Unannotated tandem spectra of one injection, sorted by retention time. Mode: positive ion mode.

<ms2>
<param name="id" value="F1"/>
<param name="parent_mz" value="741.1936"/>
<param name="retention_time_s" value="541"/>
<peaks>
<peak x="147.0647" rel="24.4"/>
<peak x="167.0545" rel="30.1"/>
<peak x="225.0412" rel="36.1"/>
<peak x="281.0511" rel="32.4"/>
<peak x="299.0647" rel="100.0"/>
<peak x="300.0622" rel="29.2"/>
<peak x="355.0710" rel="24.4"/>
<peak x="415.0346" rel="22.7"/>
<peak x="429.0896" rel="26.9"/>
<peak x="503.1015" rel="25.4"/>
</peaks>
</ms2>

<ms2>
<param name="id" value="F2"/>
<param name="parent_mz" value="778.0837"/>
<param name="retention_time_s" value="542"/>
<peaks>
<peak x="205.9255" rel="5.9"/>
<peak x="225.9325" rel="8.4"/>
<peak x="243.9424" rel="6.0"/>
<peak x="317.9402" rel="8.2"/>
<peak x="355.0717" rel="6.1"/>
<peak x="371.0993" rel="5.9"/>
<peak x="429.0844" rel="5.6"/>
<peak x="693.9908" rel="100.0"/>
<peak x="695.0003" rel="13.7"/>
<peak x="736.0363" rel="22.1"/>
</peaks>
</ms2>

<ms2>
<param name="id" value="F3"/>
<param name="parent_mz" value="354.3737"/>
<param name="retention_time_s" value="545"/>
<peaks>
<peak x="83.0870" rel="8.3"/>
<peak x="86.0595" rel="7.7"/>
<peak x="140.9746" rel="7.0"/>
<peak x="183.0646" rel="7.0"/>
<peak x="274.9193" rel="8.1"/>
<peak x="282.1339" rel="8.9"/>
<peak x="283.1225" rel="13.4"/>
<peak x="293.2455" rel="9.4"/>
<peak x="351.8313" rel="6.8"/>
<peak x="354.3710" rel="100.0"/>
</peaks>
</ms2>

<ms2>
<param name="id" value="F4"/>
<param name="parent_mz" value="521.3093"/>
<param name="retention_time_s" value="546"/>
<peaks>
<peak x="116.9802" rel="8.9"/>
<peak x="132.9951" rel="9.4"/>
<peak x="193.0836" rel="14.8"/>
<peak x="195.9704" rel="9.1"/>
<peak x="223.0656" rel="14.3"/>
<peak x="225.0461" rel="17.1"/>
<peak x="299.0654" rel="11.4"/>
<peak x="300.0615" rel="8.7"/>
<peak x="352.9498" rel="9.6"/>
<peak x="521.3105" rel="100.0"/>
</peaks>
</ms2>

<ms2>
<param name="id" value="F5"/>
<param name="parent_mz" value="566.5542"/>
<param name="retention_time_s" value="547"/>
<peaks>
<peak x="108.0861" rel="28.0"/>
<peak x="115.0767" rel="9.9"/>
<peak x="175.1343" rel="11.9"/>
<peak x="236.2381" rel="14.6"/>
<peak x="264.2688" rel="100.0"/>
<peak x="282.2790" rel="19.6"/>
<peak x="283.2845" rel="10.9"/>
<peak x="310.3107" rel="14.8"/>
<peak x="327.3414" rel="9.3"/>
<peak x="548.5404" rel="21.3"/>
</peaks>
</ms2>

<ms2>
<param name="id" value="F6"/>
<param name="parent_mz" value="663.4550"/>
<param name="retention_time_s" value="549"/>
<peaks>
<peak x="251.0455" rel="25.8"/>
<peak x="327.0792" rel="61.4"/>
<peak x="383.1419" rel="100.0"/>
<peak x="439.2052" rel="64.0"/>
<peak x="495.2654" rel="72.6"/>
<peak x="551.3304" rel="56.3"/>
<peak x="552.3377" rel="22.5"/>
<peak x="607.3882" rel="89.4"/>
<peak x="608.3959" rel="43.5"/>
<peak x="663.4608" rel="72.2"/>
</peaks>
</ms2>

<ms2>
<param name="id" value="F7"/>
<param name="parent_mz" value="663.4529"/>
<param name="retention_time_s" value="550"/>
<peaks>
<peak x="327.0768" rel="95.3"/>
<peak x="383.1443" rel="77.6"/>
<peak x="384.1362" rel="36.7"/>
<peak x="439.2060" rel="98.1"/>
<peak x="440.2101" rel="43.0"/>
<peak x="495.2651" rel="59.9"/>
<peak x="551.3311" rel="50.5"/>
<peak x="607.3929" rel="85.4"/>
<peak x="608.3905" rel="40.1"/>
<peak x="663.4464" rel="100.0"/>
</peaks>
</ms2>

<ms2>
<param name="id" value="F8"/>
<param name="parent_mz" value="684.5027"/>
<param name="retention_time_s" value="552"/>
<peaks>
<peak x="87.0443" rel="62.1"/>
<peak x="99.0788" rel="27.6"/>
<peak x="101.0942" rel="22.0"/>
<peak x="108.0864" rel="65.5"/>
<peak x="115.0740" rel="39.3"/>
<peak x="117.0905" rel="100.0"/>
<peak x="118.0947" rel="20.3"/>
<peak x="137.1062" rel="35.8"/>
<peak x="175.1333" rel="53.1"/>
<peak x="233.1737" rel="29.8"/>
</peaks>
</ms2>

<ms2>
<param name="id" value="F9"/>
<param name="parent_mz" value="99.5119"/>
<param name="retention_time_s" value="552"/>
<peaks>
<peak x="78.9975" rel="7.9"/>
<peak x="80.9770" rel="9.9"/>
<peak x="87.9837" rel="8.3"/>
<peak x="88.0048" rel="81.0"/>
<peak x="89.0028" rel="7.3"/>
<peak x="93.0024" rel="8.5"/>
<peak x="97.0097" rel="100.0"/>
<peak x="97.0464" rel="3.4"/>
<peak x="97.9782" rel="6.5"/>
<peak x="98.0075" rel="15.8"/>
</peaks>
</ms2>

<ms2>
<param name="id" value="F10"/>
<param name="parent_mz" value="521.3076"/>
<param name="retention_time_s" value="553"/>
<peaks>
<peak x="153.0490" rel="10.4"/>
<peak x="197.0773" rel="8.8"/>
<peak x="197.8883" rel="11.0"/>
<peak x="219.0282" rel="8.6"/>
<peak x="225.0459" rel="8.4"/>
<peak x="242.9852" rel="8.4"/>
<peak x="253.0772" rel="8.2"/>
<peak x="329.9710" rel="9.5"/>
<peak x="393.2440" rel="8.4"/>
<peak x="521.3084" rel="100.0"/>
</peaks>
</ms2>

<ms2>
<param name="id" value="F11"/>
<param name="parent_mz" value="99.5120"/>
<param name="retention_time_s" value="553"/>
<peaks>
<peak x="78.9987" rel="13.0"/>
<peak x="83.9995" rel="7.8"/>
<peak x="88.0040" rel="29.9"/>
<peak x="88.9994" rel="7.4"/>
<peak x="94.0056" rel="10.9"/>
<peak x="96.9784" rel="6.2"/>
<peak x="97.0092" rel="100.0"/>
<peak x="98.0063" rel="13.4"/>
</peaks>
</ms2>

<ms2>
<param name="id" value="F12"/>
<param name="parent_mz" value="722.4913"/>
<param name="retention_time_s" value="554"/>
<peaks>
<peak x="251.0459" rel="12.8"/>
<peak x="327.0768" rel="43.5"/>
<peak x="328.0781" rel="15.3"/>
<peak x="383.1396" rel="55.3"/>
<peak x="439.2043" rel="55.4"/>
<peak x="495.2677" rel="100.0"/>
<peak x="496.2719" rel="26.7"/>
<peak x="497.2786" rel="20.2"/>
<peak x="607.4025" rel="27.9"/>
<peak x="663.4562" rel="61.0"/>
</peaks>
</ms2>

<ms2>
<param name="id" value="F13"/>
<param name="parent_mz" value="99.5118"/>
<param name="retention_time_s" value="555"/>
<peaks>
<peak x="78.9982" rel="28.9"/>
<peak x="88.0037" rel="35.0"/>
<peak x="89.0014" rel="20.2"/>
<peak x="92.0028" rel="4.1"/>
<peak x="92.9522" rel="7.4"/>
<peak x="97.0091" rel="100.0"/>
<peak x="98.0063" rel="48.9"/>
</peaks>
</ms2>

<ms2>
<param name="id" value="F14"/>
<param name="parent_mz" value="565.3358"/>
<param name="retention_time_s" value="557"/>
<peaks>
<peak x="111.0411" rel="4.7"/>
<peak x="237.1136" rel="4.9"/>
<peak x="282.2470" rel="6.2"/>
<peak x="282.2784" rel="27.5"/>
<peak x="299.3108" rel="7.0"/>
<peak x="309.3336" rel="5.5"/>
<peak x="310.3077" rel="15.9"/>
<peak x="520.3497" rel="6.4"/>
<peak x="563.2815" rel="5.3"/>
<peak x="565.3373" rel="100.0"/>
</peaks>
</ms2>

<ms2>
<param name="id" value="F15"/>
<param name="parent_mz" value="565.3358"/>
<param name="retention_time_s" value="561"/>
<peaks>
<peak x="155.0289" rel="8.9"/>
<peak x="271.1229" rel="5.5"/>
<peak x="282.2794" rel="25.5"/>
<peak x="283.2916" rel="8.5"/>
<peak x="299.3073" rel="8.0"/>
<peak x="310.3045" rel="10.0"/>
<peak x="311.3190" rel="5.7"/>
<peak x="327.3349" rel="11.6"/>
<peak x="337.1220" rel="5.6"/>
<peak x="565.3349" rel="100.0"/>
</peaks>
</ms2>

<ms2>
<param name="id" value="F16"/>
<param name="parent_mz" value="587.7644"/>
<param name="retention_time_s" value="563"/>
<peaks>
<peak x="87.0430" rel="21.0"/>
<peak x="99.0818" rel="15.4"/>
<peak x="101.0958" rel="17.2"/>
<peak x="108.0857" rel="47.7"/>
<peak x="115.0760" rel="14.7"/>
<peak x="117.0917" rel="100.0"/>
<peak x="137.1058" rel="9.6"/>
<peak x="175.1331" rel="20.8"/>
<peak x="233.1750" rel="18.5"/>
<peak x="310.3096" rel="16.0"/>
</peaks>
</ms2>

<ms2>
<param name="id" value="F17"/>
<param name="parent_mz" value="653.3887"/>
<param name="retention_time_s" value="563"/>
<peaks>
<peak x="162.9046" rel="3.6"/>
<peak x="280.2625" rel="4.0"/>
<peak x="308.2577" rel="3.2"/>
<peak x="337.1041" rel="61.8"/>
<peak x="338.1125" rel="4.8"/>
<peak x="636.5908" rel="5.4"/>
<peak x="636.6376" rel="3.1"/>
<peak x="637.5938" rel="4.5"/>
<peak x="651.5477" rel="2.8"/>
<peak x="653.3856" rel="100.0"/>
</peaks>
</ms2>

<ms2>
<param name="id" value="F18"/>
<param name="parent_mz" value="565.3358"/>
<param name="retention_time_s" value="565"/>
<peaks>
<peak x="123.0817" rel="7.6"/>
<peak x="184.0727" rel="13.3"/>
<peak x="264.2695" rel="41.6"/>
<peak x="265.2572" rel="9.3"/>
<peak x="281.3046" rel="16.5"/>
<peak x="282.2801" rel="17.9"/>
<peak x="309.3300" rel="8.8"/>
<peak x="310.3089" rel="28.9"/>
<peak x="327.3315" rel="8.8"/>
<peak x="565.3356" rel="100.0"/>
</peaks>
</ms2>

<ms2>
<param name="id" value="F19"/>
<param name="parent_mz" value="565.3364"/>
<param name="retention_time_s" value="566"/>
<peaks>
<peak x="143.0739" rel="5.7"/>
<peak x="170.0548" rel="5.9"/>
<peak x="264.2660" rel="24.6"/>
<peak x="280.2625" rel="5.5"/>
<peak x="282.2822" rel="10.4"/>
<peak x="283.2879" rel="6.7"/>
<peak x="310.3068" rel="35.7"/>
<peak x="311.3133" rel="11.9"/>
<peak x="399.1978" rel="5.6"/>
<peak x="565.3359" rel="100.0"/>
</peaks>
</ms2>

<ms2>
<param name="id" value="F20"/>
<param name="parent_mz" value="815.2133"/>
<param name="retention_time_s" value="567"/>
<peaks>
<peak x="149.0448" rel="35.9"/>
<peak x="221.0861" rel="22.9"/>
<peak x="239.0932" rel="41.2"/>
<peak x="266.9966" rel="23.6"/>
<peak x="281.0525" rel="46.0"/>
<peak x="285.0112" rel="30.0"/>
<peak x="299.0575" rel="42.1"/>
<peak x="300.0601" rel="26.7"/>
<peak x="355.0702" rel="100.0"/>
<peak x="356.0676" rel="26.5"/>
</peaks>
</ms2>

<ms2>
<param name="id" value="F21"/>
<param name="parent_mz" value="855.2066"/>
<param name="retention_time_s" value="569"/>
<peaks>
<peak x="167.0521" rel="26.2"/>
<peak x="285.0086" rel="23.1"/>
<peak x="299.0592" rel="26.5"/>
<peak x="300.0624" rel="20.0"/>
<peak x="355.0713" rel="38.5"/>
<peak x="371.1021" rel="26.3"/>
<peak x="373.1003" rel="19.2"/>
<peak x="445.1239" rel="19.1"/>
<peak x="809.0051" rel="100.0"/>
<peak x="855.2101" rel="41.4"/>
</peaks>
</ms2>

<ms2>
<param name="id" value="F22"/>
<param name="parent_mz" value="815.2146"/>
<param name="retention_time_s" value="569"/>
<peaks>
<peak x="149.0459" rel="24.6"/>
<peak x="167.0549" rel="27.8"/>
<peak x="221.0856" rel="33.7"/>
<peak x="225.0459" rel="26.8"/>
<peak x="239.0926" rel="33.5"/>
<peak x="281.0512" rel="23.2"/>
<peak x="299.0620" rel="56.8"/>
<peak x="355.0717" rel="100.0"/>
<peak x="356.0681" rel="35.6"/>
<peak x="359.0286" rel="25.0"/>
</peaks>
</ms2>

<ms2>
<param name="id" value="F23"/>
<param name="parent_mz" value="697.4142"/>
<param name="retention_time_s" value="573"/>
<peaks>
<peak x="97.0655" rel="4.0"/>
<peak x="123.0424" rel="5.3"/>
<peak x="145.0986" rel="5.2"/>
<peak x="257.1342" rel="4.0"/>
<peak x="287.1087" rel="4.1"/>
<peak x="455.0977" rel="4.1"/>
<peak x="658.6088" rel="4.3"/>
<peak x="680.6256" rel="7.1"/>
<peak x="694.4675" rel="4.3"/>
<peak x="697.4122" rel="100.0"/>
</peaks>
</ms2>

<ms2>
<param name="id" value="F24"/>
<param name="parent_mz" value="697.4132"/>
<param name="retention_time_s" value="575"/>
<peaks>
<peak x="81.0313" rel="3.5"/>
<peak x="113.0554" rel="3.5"/>
<peak x="140.0808" rel="4.2"/>
<peak x="179.1187" rel="3.7"/>
<peak x="207.0051" rel="4.0"/>
<peak x="235.1439" rel="3.7"/>
<peak x="383.1715" rel="3.7"/>
<peak x="651.4075" rel="3.7"/>
<peak x="695.3232" rel="3.5"/>
<peak x="697.4173" rel="100.0"/>
</peaks>
</ms2>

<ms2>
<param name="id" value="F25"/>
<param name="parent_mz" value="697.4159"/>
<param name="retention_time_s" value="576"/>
<peaks>
<peak x="87.0426" rel="5.0"/>
<peak x="95.0463" rel="5.0"/>
<peak x="97.1019" rel="6.7"/>
<peak x="99.0460" rel="5.2"/>
<peak x="108.0804" rel="3.5"/>
<peak x="121.0525" rel="3.3"/>
<peak x="161.1305" rel="4.3"/>
<peak x="194.0126" rel="3.9"/>
<peak x="565.3033" rel="3.6"/>
<peak x="697.4143" rel="100.0"/>
</peaks>
</ms2>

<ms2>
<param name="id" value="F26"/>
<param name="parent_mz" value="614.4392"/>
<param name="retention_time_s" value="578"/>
<peaks>
<peak x="81.0287" rel="37.3"/>
<peak x="87.0449" rel="33.1"/>
<peak x="99.0813" rel="31.8"/>
<peak x="108.0854" rel="58.8"/>
<peak x="117.0903" rel="100.0"/>
<peak x="157.1178" rel="23.6"/>
<peak x="166.1279" rel="48.6"/>
<peak x="175.1350" rel="71.1"/>
<peak x="233.1769" rel="41.5"/>
<peak x="389.2569" rel="23.9"/>
</peaks>
</ms2>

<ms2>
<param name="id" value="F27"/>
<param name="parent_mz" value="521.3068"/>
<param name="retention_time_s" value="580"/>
<peaks>
<peak x="119.0117" rel="7.7"/>
<peak x="149.0406" rel="12.4"/>
<peak x="224.0639" rel="9.1"/>
<peak x="225.0425" rel="8.3"/>
<peak x="266.0754" rel="7.8"/>
<peak x="271.9228" rel="7.7"/>
<peak x="296.0929" rel="8.3"/>
<peak x="299.0612" rel="9.9"/>
<peak x="301.0557" rel="10.3"/>
<peak x="521.3090" rel="100.0"/>
</peaks>
</ms2>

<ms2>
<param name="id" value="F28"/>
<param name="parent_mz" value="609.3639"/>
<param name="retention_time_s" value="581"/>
<peaks>
<peak x="108.0858" rel="16.6"/>
<peak x="115.0770" rel="6.2"/>
<peak x="117.0901" rel="20.1"/>
<peak x="157.1241" rel="8.2"/>
<peak x="165.0899" rel="7.8"/>
<peak x="175.1346" rel="13.0"/>
<peak x="233.1756" rel="8.1"/>
<peak x="287.1195" rel="7.2"/>
<peak x="607.5308" rel="6.7"/>
<peak x="609.3638" rel="100.0"/>
</peaks>
</ms2>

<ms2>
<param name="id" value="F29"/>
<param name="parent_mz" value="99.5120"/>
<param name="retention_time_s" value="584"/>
<peaks>
<peak x="78.9982" rel="14.0"/>
<peak x="82.9313" rel="6.2"/>
<peak x="83.9986" rel="15.8"/>
<peak x="84.9967" rel="11.8"/>
<peak x="88.0053" rel="54.9"/>
<peak x="96.9654" rel="7.6"/>
<peak x="97.0092" rel="100.0"/>
<peak x="97.0396" rel="5.8"/>
<peak x="97.0781" rel="8.0"/>
<peak x="98.0055" rel="20.6"/>
</peaks>
</ms2>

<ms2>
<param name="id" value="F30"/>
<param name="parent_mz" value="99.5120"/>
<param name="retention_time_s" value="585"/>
<peaks>
<peak x="78.9485" rel="11.9"/>
<peak x="78.9981" rel="20.1"/>
<peak x="88.0033" rel="51.1"/>
<peak x="88.9946" rel="10.7"/>
<peak x="97.0083" rel="100.0"/>
<peak x="98.0053" rel="9.1"/>
</peaks>
</ms2>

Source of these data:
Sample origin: Homo sapiens
Mass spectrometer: maXis
Extract: ethanol extraction
Recent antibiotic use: <6 months
Material: stool
Title: CMI - UVA Fecal Metabolomics 10.11.2018
Accession: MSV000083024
